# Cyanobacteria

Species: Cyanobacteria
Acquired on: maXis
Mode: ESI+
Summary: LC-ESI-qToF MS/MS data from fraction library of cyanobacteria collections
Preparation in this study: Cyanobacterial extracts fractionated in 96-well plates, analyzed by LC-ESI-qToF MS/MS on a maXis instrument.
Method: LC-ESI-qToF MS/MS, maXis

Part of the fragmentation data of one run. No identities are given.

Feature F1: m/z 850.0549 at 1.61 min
175.9907|6  308.9881|8  355.8872|6  411.9386|5  457.3041|5  543.9498|5  563.9659|5  675.9583|8  682.6536|7  693.9995|6  695.9838|3  705.7347|6  769.4493|6  800.4489|5  807.9954|100  809.0043|28  810.0100|7  847.9434|8  850.0432|52

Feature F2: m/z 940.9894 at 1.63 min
184.1001|49  296.8929|55  374.8950|45  387.9226|71  432.4815|52  433.4796|65  442.4866|100  464.8723|44  498.9836|46  533.5162|63  676.0711|51  678.9927|45  690.8469|48  817.0256|55  867.1774|62  894.1370|44  903.0019|57  909.9644|46  922.0048|46

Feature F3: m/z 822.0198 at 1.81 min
262.8977|33  448.9373|29  514.4067|50  557.0903|30  581.9417|44  582.9195|27  677.9670|35  693.9426|100  716.7900|33  822.0178|70

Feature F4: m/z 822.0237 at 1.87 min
369.9444|53  434.2961|68  449.9116|42  469.9247|46  554.1163|51  565.9515|49  581.9293|91  582.9377|43  582.9846|44  583.9148|44  673.9355|47  693.9405|100  695.9326|38  708.4070|66  765.5126|49  771.3936|52

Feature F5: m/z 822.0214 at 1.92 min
284.9015|24  321.9243|16  356.8113|18  357.9058|10  469.9214|24  546.8696|19  556.2500|21  559.9218|14  562.9398|17  565.9563|16  581.9385|12  582.8933|14  583.9460|14  693.9409|25  694.9381|15  695.9371|12  698.4523|18  769.9793|16  822.0186|100

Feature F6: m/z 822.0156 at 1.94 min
207.9257|38  219.8225|33  260.9879|29  280.9883|43  331.2608|36  335.9114|21  337.9115|53  359.2516|29  435.8197|36  466.0403|29  469.9081|27  471.9188|28  577.9886|29  581.9276|100  582.9080|29  693.9408|96  695.9442|25  780.4855|33  822.0120|75

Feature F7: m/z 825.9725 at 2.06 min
158.0199|4  245.8929|7  247.0176|4  247.9005|3  323.1575|4  375.9053|3  377.9095|4  432.9370|3  441.3127|4  449.9021|4  453.9695|4  469.9191|2  537.4354|4  541.9385|4  561.9158|3  562.9305|4  565.9584|3  574.8303|3  581.9319|8  582.9272|3  583.9252|4  614.0893|3  673.9307|4  691.2917|4  693.9421|14  694.0101|5  695.9407|2  711.9661|4  713.9694|3  722.6849|3  735.9923|4  790.0137|5  821.7371|3  822.0195|3  825.9645|100

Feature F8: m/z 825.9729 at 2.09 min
263.8927|3  266.9047|3  303.9851|3  337.9115|7  339.8972|3  344.9461|4  384.2118|5  405.8942|4  414.2646|4  431.9314|3  449.9123|3  470.9207|4  545.9953|4  561.9185|5  575.8949|4  581.9339|7  583.9285|4  693.9440|6  693.9892|3  695.9290|5  744.4064|4  783.9365|3  790.2233|4  795.8051|4  821.9979|6  823.0222|3  825.9670|100

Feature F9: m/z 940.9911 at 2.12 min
158.9820|45  384.3638|41  455.0938|46  458.2111|48  470.9939|35  480.4739|44  480.9801|38  498.4859|34  616.8194|31  789.9701|26  793.2805|39  826.0268|33  858.0648|35  858.7704|32  901.9769|28  902.0213|37  904.0128|35  908.8121|36  940.9855|100

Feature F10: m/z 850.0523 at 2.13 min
178.9441|6  226.9970|8  359.9346|6  411.9261|7  451.9660|7  486.8816|7  497.8463|7  564.9721|5  581.8417|5  583.9606|6  622.8494|7  635.9603|5  674.4370|6  675.9761|10  693.9874|11  736.7752|7  756.8079|7  807.9964|100  808.1096|9  808.9946|14  809.9952|13  817.7996|5  847.9531|4  850.0472|25

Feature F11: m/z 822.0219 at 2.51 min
263.8961|54  358.8898|55  433.9358|65  449.9251|61  457.9516|54  541.9203|56  579.4108|52  581.9280|52  582.9420|55  583.9225|65  633.8246|78  690.0009|38  693.9446|100  695.9307|64  711.9319|48  805.9392|39

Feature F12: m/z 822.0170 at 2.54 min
259.9218|22  283.0339|22  292.8130|23  327.8866|23  339.8902|21  357.1125|21  381.9646|23  469.9081|43  470.9124|30  517.4905|23  581.9363|22  622.3286|26  689.9845|20  693.1878|24  693.9402|52  694.9600|30  704.7948|29  713.8956|28  788.1050|25  791.9759|26  822.0114|100

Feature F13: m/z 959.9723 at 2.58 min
134.0206|8  158.9646|6  368.9770|7  442.1662|5  498.5084|8  527.9095|9  548.8032|6  677.9952|6  812.9640|5  917.0447|6  933.5044|6  940.9879|15  941.4747|6  942.0182|9  942.5192|7  950.4725|6  957.9905|10  959.9606|100

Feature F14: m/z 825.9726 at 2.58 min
206.9970|5  245.8933|4  264.9672|5  328.1136|4  337.9027|8  353.2231|4  390.2271|4  392.8222|4  413.2648|5  429.9031|4  469.9128|6  512.9639|4  515.9702|4  561.9255|7  565.9563|4  569.7460|4  580.0624|5  581.9174|6  583.9409|8  607.6117|5  693.9455|12  694.9544|6  695.9378|6  719.1371|5  764.9848|4  815.3376|4  822.0110|8  825.9619|100

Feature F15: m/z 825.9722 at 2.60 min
263.8961|5  291.9112|7  326.9359|4  335.9062|4  367.2359|4  394.3067|5  442.8486|5  445.9280|4  466.9775|4  469.9266|4  471.9060|7  545.9644|3  559.8846|4  561.9066|7  565.9710|4  579.7749|5  581.9289|5  583.9198|2  621.8469|4  655.9852|4  674.7269|4  693.9490|8  695.9468|5  696.9968|4  711.9546|3  733.0423|3  740.4536|4  764.8198|3  789.9886|4  794.2062|5  822.0216|5  823.0181|6  825.9656|100

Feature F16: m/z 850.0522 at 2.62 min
279.2260|7  288.9368|11  328.9577|8  413.0141|10  513.1849|8  563.9715|8  566.0184|8  655.9718|13  661.0155|11  675.9805|14  695.9778|6  704.9531|7  734.8539|7  740.9465|7  758.3829|10  807.9979|100  809.0059|17  847.9558|11  850.0476|57

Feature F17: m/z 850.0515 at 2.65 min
135.0085|11  245.1197|8  300.3529|7  319.9281|7  455.3209|8  513.1307|7  521.9410|7  523.9662|6  543.9655|6  563.9606|11  580.7385|8  655.9625|6  659.8137|6  675.9906|14  677.2830|6  677.9720|6  695.9946|5  758.7995|8  788.6523|7  807.9994|100  808.4053|6  809.0096|26  810.0208|9  812.9665|6  847.9494|16  850.0466|47

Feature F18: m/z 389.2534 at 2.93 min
105.0726|7  145.0318|8  149.0233|41  150.0290|7  160.1233|7  167.0307|8  187.0851|7  192.9087|6  195.0680|8  218.8527|7  235.1222|11  245.1476|11  269.2539|8  282.8528|7  286.1492|9  301.0222|7  315.2288|6  319.2519|6  325.3297|12  328.2360|8  329.1896|5  345.1716|7  346.1521|6  347.0635|8  349.1855|14  352.0793|8  353.2042|9  360.2443|6  377.1797|7  386.3837|11  387.2362|8  389.2491|100

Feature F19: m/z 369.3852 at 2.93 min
99.1170|6  117.0911|10  167.9994|10  171.0232|8  175.1349|6  185.0248|8  216.2052|7  217.0283|10  220.9274|8  258.2334|7  268.2659|8  281.0249|7  281.0616|7  283.2580|7  286.9307|10  291.2082|5  296.9273|8  311.1644|9  322.1351|9  322.3102|6  323.2237|8  324.3230|29  325.3317|9  325.8642|8  326.0403|7  327.1444|6  327.2016|11  333.7575|10  341.2230|8  343.2110|6  367.1741|8  369.3830|100

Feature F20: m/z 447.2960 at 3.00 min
107.0937|41  223.1425|38  281.0582|44  286.1222|53  307.1856|40  321.2141|47  323.2267|37  332.2249|43  341.2303|36  346.1557|50  372.9438|40  373.2206|35  419.7100|44  421.2893|37  424.1740|40  428.1138|35  428.2790|100  430.2949|38  430.8441|36  436.1146|39

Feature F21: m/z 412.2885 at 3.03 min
133.1005|4  146.1075|5  147.0785|6  147.1178|5  157.1006|7  159.1163|16  171.1159|6  175.1480|11  176.1069|5  187.1205|5  191.1107|5  196.1200|4  199.1492|6  209.1308|10  210.1393|5  213.1232|4  213.1603|17  224.1276|6  225.1663|4  226.1819|5  227.1878|8  237.1658|5  253.1494|9  255.2163|5  282.1470|5  295.2403|5  316.1976|5  318.2038|4  319.2420|7  334.1684|5  337.2502|24  338.2516|7  339.2592|6  346.1668|4  352.2837|9  412.2836|100

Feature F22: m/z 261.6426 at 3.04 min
107.0875|53  131.0900|46  132.0034|43  133.1005|49  149.1348|45  155.9901|44  169.0742|47  179.0825|52  181.1096|52  195.1068|43  201.1603|49  204.0952|57  206.1159|52  229.1188|52  231.1415|55  234.0583|50  236.1272|49  241.1691|60  243.7815|72  244.1301|94  251.1257|45  253.1305|100  259.1136|43

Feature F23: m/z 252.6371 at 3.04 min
107.0854|71  113.9831|100  131.0832|68  133.1005|67  165.0870|58  169.1026|84  173.1325|59  180.0666|59  187.0987|62  195.0930|74  197.1191|93  212.1046|59  221.1285|58  235.1220|65  239.1460|65  239.1890|62  242.1003|93  243.9338|77  244.1291|77  245.1911|64  246.2893|58  250.1270|81

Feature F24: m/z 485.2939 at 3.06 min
112.0746|6  145.1030|8  187.1096|6  191.1338|6  198.1431|5  199.1479|9  209.1276|8  213.1601|9  223.1473|6  227.1422|10  227.1813|7  228.1411|6  241.1647|8  241.1895|6  309.2191|6  319.2405|21  320.2447|6  337.2497|42  338.2555|12  412.2830|83  413.2690|54  414.2707|11  414.2867|10  430.2944|63  431.2966|22  448.3060|56  449.3094|15  452.2654|6  456.2408|6  466.3147|100  467.3173|24  470.2846|68  471.2914|9  476.2826|11  476.7917|9  485.2875|53

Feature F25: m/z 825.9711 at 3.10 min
163.0579|5  265.8945|5  266.8777|5  269.9500|5  321.9281|5  349.2099|4  353.2492|7  355.9024|5  383.2373|5  413.2567|5  449.9292|6  469.9100|5  470.9121|5  488.3188|6  500.8884|6  512.9728|5  514.1680|4  535.6101|4  541.0309|5  559.7480|5  565.9549|7  578.9700|4  579.2477|4  581.9260|9  603.7717|5  652.2490|5  693.9413|17  694.9493|3  708.2539|5  723.1399|5  734.8915|5  763.2023|5  806.4910|5  822.0144|5  823.0328|5  825.9650|100

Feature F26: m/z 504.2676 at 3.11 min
117.0956|66  118.0040|70  170.0227|78  175.1338|55  195.0986|62  197.0996|70  225.0195|73  289.9254|58  298.9300|56  325.1642|70  357.2101|62  380.9732|58  390.9704|64  422.1475|77  422.9496|59  424.2521|56  441.3755|64  441.4843|77  455.8670|61  465.6666|56  466.2165|61  468.2168|56  483.4801|94  484.7106|88  485.1444|56  502.3166|55  502.3816|59  504.2658|100

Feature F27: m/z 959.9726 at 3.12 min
156.9485|5  226.9461|6  236.9782|7  350.2036|5  383.2177|6  479.1925|5  488.3100|6  521.0773|5  592.1747|5  607.9304|5  666.1058|4  688.9235|5  741.6669|5  743.1581|5  748.5279|5  764.9351|7  768.8701|8  790.8612|5  815.7806|5  825.9885|4  940.9859|4  954.6920|5  955.7192|5  957.9713|19  959.9626|100

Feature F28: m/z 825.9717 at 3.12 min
92.9952|6  220.9333|9  226.9491|7  238.9491|6  247.9318|7  250.8893|7  266.9112|9  307.9047|6  325.1210|6  339.8789|6  374.3174|6  379.0295|6  433.9522|7  435.1387|6  441.3219|7  449.9207|6  461.8865|7  469.9162|6  488.2968|7  530.7619|6  531.0783|8  533.0247|6  581.9307|12  582.9202|5  677.9621|6  693.9568|13  694.9621|6  695.9312|6  711.9608|6  758.7718|6  821.9882|9  822.0341|7  823.0330|7  825.9656|100

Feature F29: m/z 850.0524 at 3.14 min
157.0857|9  248.9230|11  254.9404|10  277.1418|11  284.8881|8  303.1564|9  372.1834|8  413.2742|8  415.0710|8  420.2403|8  446.0328|10  456.2409|9  462.9905|8  476.6776|12  504.4399|13  543.9603|15  573.0567|9  624.3552|9  675.9765|8  686.7886|10  717.0995|9  720.5411|11  778.8795|10  785.6647|8  787.1883|8  807.9957|100  808.9958|22  810.0166|11  813.1241|6  847.9466|27  850.0413|55

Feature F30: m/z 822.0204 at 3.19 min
208.2244|41  316.1165|32  337.8971|31  386.9422|26  388.8917|39  427.9043|34  429.2305|38  432.8752|39  441.2879|35  443.2215|33  453.1349|34  472.1958|32  485.9164|36  511.7162|34  523.3834|46  576.0242|31  581.9487|61  677.0397|35  693.9095|31  694.9336|36  776.2717|32  792.5247|40  796.1256|37  822.0236|100
